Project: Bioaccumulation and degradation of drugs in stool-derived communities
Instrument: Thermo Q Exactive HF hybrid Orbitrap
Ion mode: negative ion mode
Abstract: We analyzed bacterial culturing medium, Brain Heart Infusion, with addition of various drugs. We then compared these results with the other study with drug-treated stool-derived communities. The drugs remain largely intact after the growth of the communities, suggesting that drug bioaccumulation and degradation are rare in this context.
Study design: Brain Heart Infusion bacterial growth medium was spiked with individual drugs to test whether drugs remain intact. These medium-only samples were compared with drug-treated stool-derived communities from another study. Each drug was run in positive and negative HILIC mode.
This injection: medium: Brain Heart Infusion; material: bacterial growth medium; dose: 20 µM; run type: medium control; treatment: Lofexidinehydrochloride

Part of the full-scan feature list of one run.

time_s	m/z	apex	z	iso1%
160	196.072	1.1e6	-	-
160	458.189	9.2e5	-	-
160	209.066	9.1e5	-	-
160	330.076	9.1e5	-	-
160	410.131	9.1e5	-	-
160	265.094	8.1e5	-	-
160	332.183	7.9e5	-	-
160	262.087	7.8e5	-	-
160	424.032	7.4e5	-	-
160	187.941	7.3e5	-	-
160	329.183	7.1e5	-	-
160	144.029	6.8e5	-	-
160	131.034	6.6e5	-	-
160	371.266	6.2e5	-	-
160	134.017	6.0e5	-	-
160	205.035	5.8e5	-	-
160	338.136	5.1e5	-	-
160	375.189	4.9e5	-	-
160	314.100	4.6e5	-	-
160	131.045	4.3e5	-	-
160	243.018	4.1e5	-	-
160	89.779	3.9e5	-	-
160	529.263	3.8e5	-	-
160	427.183	3.6e5	-	-
160	357.251	3.6e5	-	-
160	447.210	3.6e5	-	-
160	417.199	3.3e5	-	-
160	89.781	3.3e5	-	-
160	61.279	3.2e5	-	-
160	456.246	2.8e5	-	-
160	218.103	2.8e5	-	-
160	376.136	2.6e5	-	-
160	272.089	2.5e5	-	-
160	490.252	2.2e5	-	-
160	438.236	2.2e5	-	-
160	225.007	2.1e5	-	-
160	472.241	1.7e5	-	-
160	91.019	1.5e5	-	-
161	424.194	1.5e6	1	19
161	315.168	1.5e6	1	13
161	278.124	1.4e6	1	18
161	279.099	1.3e6	-	-
161	525.231	1.3e6	-	-
161	504.147	1.2e6	-	-
161	470.152	9.1e5	-	-
161	399.189	8.5e5	-	-
161	560.240	8.1e5	1	34
161	522.231	7.1e5	-	-
161	155.046	7.1e5	-	-
161	130.050	7.0e5	-	-
161	284.045	6.9e5	-	-
161	284.136	6.5e5	-	-
161	446.142	6.3e5	-	-
161	431.215	5.6e5	-	-
161	498.231	5.4e5	-	-
161	298.070	4.9e5	-	-
161	484.215	4.8e5	-	-
161	410.178	4.4e5	-	-
161	573.269	4.3e5	-	-
161	283.152	3.8e5	-	-
161	401.204	2.9e5	-	-
161	486.257	2.8e5	-	-
161	251.077	2.6e5	-	-
161	245.126	2.5e5	-	-
161	326.125	2.5e5	-	-
161	133.010	2.4e5	-	-
161	267.072	2.4e5	-	-
161	261.088	2.3e5	-	-
161	362.120	2.1e5	-	-
161	335.110	2.0e5	-	-
161	502.252	1.9e5	-	-
161	354.106	1.9e5	-	-
161	61.032	1.9e5	-	-
161	462.200	1.8e5	-	-
161	112.963	1.7e5	-	-
161	544.263	7.9e5	-	-
161	191.055	7.1e5	-	-
161	234.062	3.0e5	-	-
161	463.205	2.6e5	-	-
161	245.078	2.4e5	-	-
161	317.045	2.3e5	-	-
161	507.231	2.2e5	-	-
161	313.115	2.0e5	-	-
161	263.071	1.4e6	-	-
161	421.183	1.3e6	1	21
161	358.125	5.4e5	-	-
161	289.141	3.8e5	-	-
161	173.926	3.0e5	-	-
162	435.189	1.1e6	1	33
162	526.216	9.1e5	1	39
162	495.258	4.0e5	-	-
162	202.997	3.1e5	-	-
162	457.158	2.0e5	-	-
162	357.142	2.0e5	-	-
162	99.925	1.9e5	-	-
162	226.039	1.2e6	-	-
162	267.099	8.2e5	1	19
162	259.091	7.2e5	-	-
162	317.136	4.4e5	-	-
162	389.205	3.1e5	-	-
162	210.991	2.8e5	-	-
162	206.067	2.3e5	-	-
162	380.146	2.1e5	-	-
162	271.057	1.7e5	-	-
163	484.242	1.4e6	1	22
163	170.990	1.3e6	-	-
163	72.008	1.1e6	-	-
163	298.114	1.0e6	-	-
163	171.077	9.1e5	-	-
163	753.380	8.8e5	1	35
163	68.995	8.7e5	-	-
163	379.173	6.8e5	1	27
163	331.162	6.6e5	-	-
163	186.038	5.7e5	-	-
163	119.047	4.3e5	-	-
163	191.003	3.4e5	-	-
163	458.226	3.0e5	-	-
163	61.278	3.0e5	-	-
163	345.041	3.0e5	-	-
163	396.054	2.7e5	-	-
163	313.152	2.5e5	-	-
163	216.051	2.3e5	-	-
163	201.099	2.3e5	-	-
163	246.111	2.3e5	-	-
163	217.976	2.2e5	-	-
163	206.049	2.0e5	-	-
163	343.126	1.8e5	-	-
163	204.087	1.7e5	-	-
163	91.005	1.4e5	-	-
163	302.562	1.4e5	-	-
163	334.108	1.3e5	-	-
163	295.094	1.3e6	-	-
163	256.130	1.3e6	-	-
163	94.980	1.3e6	-	-
163	628.310	1.2e6	1	33
163	476.152	9.0e5	1	12
163	182.057	8.0e5	-	-
163	349.162	3.9e5	-	-
163	266.078	3.0e5	-	-
163	372.105	3.0e5	-	-
163	459.210	3.0e5	-	-
163	663.301	2.4e5	-	-
163	191.038	2.3e5	-	-
163	429.163	2.1e5	-	-
163	185.006	2.0e5	-	-
163	238.002	1.6e5	-	-
163	542.162	1.5e5	-	-
163	130.084	1.4e5	-	-
163	260.114	1.4e5	-	-
163	369.043	1.4e6	1	16
163	288.120	7.5e5	-	-
163	366.131	3.5e5	-	-
163	263.107	3.0e5	-	-
163	294.110	3.0e5	-	-
163	357.178	2.5e5	-	-
163	115.087	2.5e5	-	-
163	383.167	2.3e5	-	-
163	273.073	1.4e5	-	-
164	811.422	9.5e5	1	46
164	163.024	6.4e5	-	-
164	385.137	6.2e5	-	-
164	607.214	4.8e5	-	-
164	569.294	4.3e5	-	-
164	866.391	4.0e5	-	-
164	321.049	3.2e5	-	-
164	470.190	2.5e5	-	-
164	420.199	2.2e5	-	-
164	128.959	1.6e5	-	-
164	489.203	1.1e6	1	27
164	660.312	3.7e5	-	-
164	456.210	3.6e5	-	-
164	514.252	2.9e5	-	-
164	261.073	2.0e5	-	-
164	557.222	1.9e5	-	-
164	173.056	1.8e5	-	-
164	494.199	1.7e5	-	-
164	355.162	1.7e5	-	-
164	75.008	1.6e5	-	-
164	488.237	1.6e5	-	-
164	470.226	1.6e5	-	-
165	543.279	1.4e6	1	29
165	317.098	6.5e5	-	-
165	422.178	6.2e5	-	-
165	371.121	5.4e5	-	-
165	374.118	4.9e5	-	-
165	241.131	4.3e5	-	-
165	160.061	4.0e5	-	-
165	188.056	3.8e5	-	-
165	478.191	3.8e5	-	-
165	476.215	3.6e5	-	-
165	410.106	3.4e5	-	-
165	336.121	3.4e5	-	-
165	445.194	3.2e5	-	-
165	204.051	2.6e5	-	-
165	361.173	2.6e5	-	-
165	526.252	2.4e5	-	-
165	386.059	2.4e5	-	-
165	314.136	2.3e5	-	-
165	352.064	2.2e5	-	-
165	530.247	2.2e5	-	-
